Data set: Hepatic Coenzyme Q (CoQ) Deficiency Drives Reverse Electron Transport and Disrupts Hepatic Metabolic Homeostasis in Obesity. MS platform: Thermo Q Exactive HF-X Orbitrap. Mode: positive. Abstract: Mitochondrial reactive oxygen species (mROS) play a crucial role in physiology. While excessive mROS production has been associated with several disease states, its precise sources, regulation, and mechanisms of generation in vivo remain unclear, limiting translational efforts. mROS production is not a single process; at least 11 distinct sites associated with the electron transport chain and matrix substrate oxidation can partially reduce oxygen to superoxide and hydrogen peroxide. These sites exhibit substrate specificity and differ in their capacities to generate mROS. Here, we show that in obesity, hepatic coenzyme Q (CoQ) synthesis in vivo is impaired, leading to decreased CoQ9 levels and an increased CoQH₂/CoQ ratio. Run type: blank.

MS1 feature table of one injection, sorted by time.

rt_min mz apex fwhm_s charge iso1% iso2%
10.71 75.056 8.4e3 6 - - -
10.73 182.082 9.2e3 23 - - -
10.73 274.894 9.1e3 6 - - -
10.73 70.066 8.8e3 15 - - -
10.73 284.868 8.6e3 32 - - -
10.73 446.847 8.2e3 11 - - -
10.73 238.192 8.0e3 13 - - -
10.75 99.979 1.0e4 44 - - -
10.75 109.102 9.7e3 37 - - -
10.75 158.097 9.1e3 29 - - -
10.75 208.939 7.8e3 9 - - -
10.78 486.865 1.1e4 18 - - -
10.78 388.342 1.1e4 54 - - -
10.78 300.885 8.7e3 25 - - -
10.80 108.081 8.1e3 21 - - -
10.82 345.002 1.5e4 223 - - -
10.82 229.236 1.1e4 41 - - -
10.82 344.114 1.0e4 49 - - -
10.82 203.035 9.8e3 10 - - -
10.82 141.066 9.1e3 12 - - -
10.85 302.103 1.7e4 110 - - -
10.85 418.848 1.3e4 94 - - -
10.85 408.939 1.2e4 47 - - -
10.85 131.163 1.0e4 12 - - -
10.85 143.082 9.4e3 9 - - -
10.85 234.197 8.6e3 11 - - -
10.85 222.055 7.8e3 12 - - -
10.88 210.957 1.0e4 51 - - -
10.88 384.977 9.4e3 17 - - -
10.88 429.241 9.2e3 16 - - -
10.88 281.090 8.6e3 23 - - -
10.88 464.883 7.4e3 17 - - -
10.90 166.134 1.1e4 45 - - -
10.90 257.073 1.0e4 16 - - -
10.90 101.108 7.8e3 22 - - -
10.90 154.123 7.6e3 10 - - -
10.92 243.183 1.2e4 16 - - -
10.92 200.201 1.0e4 35 - - -
10.92 157.029 8.9e3 10 - - -
10.95 293.103 1.8e4 213 - - -
10.95 297.202 1.0e4 29 - - -
10.95 225.197 9.2e3 10 - - -
10.95 273.167 9.2e3 23 - - -
10.95 183.063 9.0e3 20 - - -
10.95 260.906 7.0e3 13 - - -
10.97 222.893 1.7e4 162 - - -
10.97 175.083 1.2e4 46 - - -
10.97 298.111 1.2e4 30 - - -
10.97 131.118 1.1e4 69 - - -
10.97 277.201 1.1e4 23 - - -
10.97 258.180 9.7e3 17 - - -
10.97 288.290 8.6e3 7 - - -
10.99 102.035 1.0e4 13 - - -
11.01 382.301 1.4e4 26 - - -
11.01 99.971 1.1e4 39 - - -
11.01 359.372 1.0e4 19 - - -
11.01 153.139 8.8e3 27 - - -
11.04 279.942 1.2e4 30 - - -
11.04 186.058 9.7e3 7 - - -
11.04 316.212 8.8e3 53 - - -
11.04 181.982 8.6e3 17 - - -
11.04 480.823 8.2e3 23 - - -
11.04 275.258 7.4e3 7 - - -
11.06 146.948 1.0e4 51 - - -
11.12 233.202 1.1e4 100 - - -
11.12 195.149 9.1e3 7 - - -
11.12 95.061 9.1e3 19 - - -
11.14 250.942 2.0e4 113 - - -
11.14 153.074 1.3e4 19 - - -
11.14 352.876 1.2e4 144 - - -
11.14 224.128 9.8e3 32 - - -
11.14 95.086 8.8e3 7 - - -
11.14 120.983 8.2e3 15 - - -
11.19 140.107 1.8e4 540 - - -
11.19 101.060 1.2e4 44 - - -
11.19 97.065 1.0e4 112 - - -
11.19 151.087 9.5e3 12 - - -
11.19 209.139 8.8e3 15 - - -
11.19 263.135 8.6e3 11 - - -
11.19 233.175 7.2e3 16 - - -
11.21 195.174 1.4e4 34 - - -
11.21 275.095 1.1e4 18 - - -
11.21 189.998 8.3e3 21 - - -
11.23 99.971 1.1e4 17 - - -
11.23 147.013 9.2e3 56 - - -
11.23 212.165 8.4e3 45 - - -
11.23 241.059 7.8e3 24 - - -
11.23 187.945 6.8e3 9 - - -
11.23 444.932 6.7e3 9 - - -
11.26 374.858 2.8e4 222 - - -
11.26 206.118 2.4e4 475 - - -
11.26 193.132 1.8e4 41 - - -
11.26 290.885 1.1e4 17 - - -
11.26 263.985 1.0e4 29 - - -
11.26 206.166 9.7e3 9 - - -
11.26 280.926 8.5e3 16 - - -
11.28 75.101 1.4e4 176 - - -
11.28 265.887 1.3e4 34 - - -
11.28 152.107 1.2e4 28 - - -
11.28 222.149 9.1e3 12 - - -
